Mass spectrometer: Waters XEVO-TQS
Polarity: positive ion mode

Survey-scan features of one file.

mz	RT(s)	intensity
161.584	512	1.5e6
118.497	512	1.5e6
372.909	512	1.4e6
164.273	512	1.4e6
255.502	512	1.1e6
145.131	512	1.1e6
141.738	512	1.0e6
157.807	515	5.9e6
157.679	515	5.5e6
98.138	515	5.3e6
98.074	515	5.3e6
138.921	515	5.1e6
139.049	515	4.5e6
138.792	515	4.5e6
97.625	515	4.3e6
138.985	515	4.0e6
97.689	515	3.8e6
138.664	515	3.8e6
139.241	515	3.6e6
139.305	515	3.5e6
198.973	515	3.5e6
157.551	515	3.4e6
298.074	515	2.9e6
298.266	515	2.9e6
199.165	515	2.8e6
141.033	515	2.7e6
181.943	515	2.6e6
97.561	515	2.6e6
255.886	515	2.6e6
140.969	515	2.5e6
199.805	515	2.5e6
297.690	515	2.4e6
198.781	515	2.4e6
256.206	515	2.4e6
297.498	515	2.4e6
213.634	515	2.2e6
256.783	515	2.2e6
178.870	515	2.1e6
199.741	515	2.1e6
161.777	515	2.0e6
199.101	515	2.0e6
304.604	515	1.9e6
165.042	515	1.8e6
256.590	515	1.8e6
165.234	515	1.8e6
256.655	515	1.7e6
182.263	515	1.6e6
182.007	515	1.5e6
198.589	515	1.5e6
213.506	515	1.4e6
414.582	515	1.4e6
142.250	515	1.4e6
199.357	515	1.3e6
213.698	515	1.3e6
256.462	515	1.3e6
171.764	515	1.3e6
159.088	515	1.2e6
143.786	515	1.1e6
159.152	515	1.0e6
135.975	515	8.7e5
117.729	518	6.4e6
298.138	518	5.3e6
139.177	518	4.6e6
138.857	518	4.5e6
117.601	518	4.3e6
157.615	518	4.2e6
297.754	518	3.2e6
181.431	518	3.1e6
297.946	518	3.0e6
298.202	518	2.9e6
298.010	518	2.8e6
297.562	518	2.6e6
199.997	518	2.6e6
140.841	518	2.5e6
180.471	518	2.2e6
140.713	518	2.2e6
257.167	518	2.2e6
140.649	518	2.1e6
179.190	518	2.1e6
255.822	518	2.0e6
256.078	518	2.0e6
198.717	518	2.0e6
165.106	518	2.0e6
139.369	518	1.9e6
98.970	518	1.9e6
255.758	518	1.9e6
123.619	518	1.8e6
164.978	518	1.8e6
157.487	518	1.8e6
182.071	518	1.7e6
99.034	518	1.7e6
199.549	518	1.6e6
214.018	518	1.5e6
215.042	518	1.5e6
97.497	518	1.5e6
161.520	518	1.4e6
360.682	518	1.4e6
99.162	518	1.3e6
414.454	518	1.2e6
279.253	518	1.2e6
